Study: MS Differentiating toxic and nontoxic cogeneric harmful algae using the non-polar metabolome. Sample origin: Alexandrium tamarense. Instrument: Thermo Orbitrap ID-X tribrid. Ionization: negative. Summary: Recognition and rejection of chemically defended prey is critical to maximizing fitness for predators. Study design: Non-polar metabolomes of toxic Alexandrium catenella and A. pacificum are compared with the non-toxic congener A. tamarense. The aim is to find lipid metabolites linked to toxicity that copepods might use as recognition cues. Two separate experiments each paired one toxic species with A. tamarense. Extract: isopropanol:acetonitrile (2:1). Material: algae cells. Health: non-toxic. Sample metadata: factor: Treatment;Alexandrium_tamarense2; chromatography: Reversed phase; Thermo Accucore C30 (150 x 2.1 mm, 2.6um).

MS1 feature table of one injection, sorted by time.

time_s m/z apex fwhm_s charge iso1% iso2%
110 341.269 6.2e5 7 1 22 -
110 453.323 4.3e5 29 - - -
110 537.381 3.1e5 11 - - -
110 379.285 3.1e5 7 1 37 -
110 509.349 2.9e5 33 - - -
110 909.450 2.6e5 6 1 39 -
110 423.236 2.5e5 4 - - -
110 608.380 2.4e5 5 1 29 -
110 515.266 1.8e5 6 1 46 -
110 506.162 1.7e5 4 - - -
110 653.301 1.6e5 8 - - -
110 651.411 1.6e5 9 - - -
111 707.470 4.8e5 4 1 53 -
111 159.975 2.3e5 14 - - -
111 653.427 1.8e5 18 1 49 -
111 551.360 1.4e5 17 - - -
111 681.421 1.4e5 13 - - -
111 418.263 1.2e5 4 - - -
111 399.312 6.6e5 7 1 27 -
111 313.239 6.4e5 9 - - -
111 712.947 5.9e5 9 1 17 -
111 437.328 5.4e5 17 - - -
111 443.338 3.6e5 12 1 23 -
111 527.360 3.6e5 18 1 39 -
111 507.274 3.4e5 5 - - -
111 539.360 3.0e5 38 - - -
111 583.385 2.7e5 30 - - -
111 795.418 2.2e5 5 - - -
111 571.385 2.1e5 13 - - -
111 485.283 1.9e5 4 - - -
111 449.164 1.9e5 4 - - -
111 706.474 1.7e5 4 - - -
111 669.422 1.6e5 14 - - -
111 733.381 1.4e5 6 - - -
111 621.400 1.2e5 17 - - -
112 483.333 6.4e5 25 1 26 -
112 497.349 5.6e5 31 1 34 -
112 257.213 4.7e5 6 1 19 -
112 378.203 3.7e5 2 - - -
112 469.318 3.3e5 44 - - -
112 395.244 2.2e5 6 - - -
112 581.369 1.9e5 9 - - -
112 458.236 1.8e5 4 - - -
112 595.385 1.8e5 25 - - -
112 613.395 1.7e5 20 - - -
112 733.393 1.6e5 6 1 38 -
112 449.236 1.5e5 5 - - -
112 784.994 1.3e5 3 - - -
112 569.369 2.3e5 33 - - -
112 861.434 1.6e5 4 1 41 -
112 611.379 1.5e5 20 - - -
112 341.004 1.4e5 34 - - -
113 701.210 2.0e5 6 1 50 -
113 826.460 1.3e5 4 - - -
113 923.465 1.3e5 6 - - -
113 303.200 1.2e5 7 - - -
114 536.372 7.7e5 5 - - -
114 627.411 2.2e5 23 - - -
114 443.281 1.8e5 6 - - -
114 395.153 1.5e5 4 - - -
114 231.932 1.4e5 10 - - -
114 462.271 1.3e5 6 - - -
114 429.359 1.2e5 7 - - -
114 629.225 1.2e5 3 - - -
114 609.328 7.2e5 6 1 33 -
114 869.548 5.8e5 7 1 51 15
114 823.543 5.4e5 6 1 45 19
114 491.194 3.4e5 6 1 24 -
114 413.177 2.4e5 4 - - -
114 440.196 1.4e5 3 - - -
114 584.388 1.2e5 10 - - -
115 477.126 4.7e5 6 - - -
115 457.354 2.2e5 12 - - -
115 919.414 1.9e5 4 1 81 -
115 859.520 1.5e5 4 - - -
115 461.268 3.6e5 6 - - -
115 537.184 1.4e5 3 - - -
115 1001.387 1.4e5 2 1 89 -
115 385.332 1.3e5 9 - - -
116 307.195 7.8e5 5 - - -
116 717.408 3.1e5 3 1 38 -
116 445.273 2.3e5 8 - - -
116 264.161 1.6e5 7 - - -
116 580.362 1.3e5 4 - - -
116 439.286 1.2e5 6 - - -
116 536.345 4.9e5 5 1 39 -
116 672.185 2.9e5 7 1 22 -
116 382.304 2.5e5 7 - - -
116 483.274 2.3e5 6 - - -
116 737.172 1.5e5 3 - - -
116 1051.549 1.4e5 3 - - -
116 1293.372 1.4e5 4 1 76 -
117 821.436 7.8e5 7 1 56 -
117 373.111 2.2e5 2 - - -
117 716.393 3.2e5 8 2 73 -
117 897.372 3.1e5 3 1 65 -
117 593.359 1.6e5 4 - - -
117 1299.541 1.4e5 2 - - -
117 393.301 1.4e5 11 - - -
117 449.328 1.3e5 13 - - -
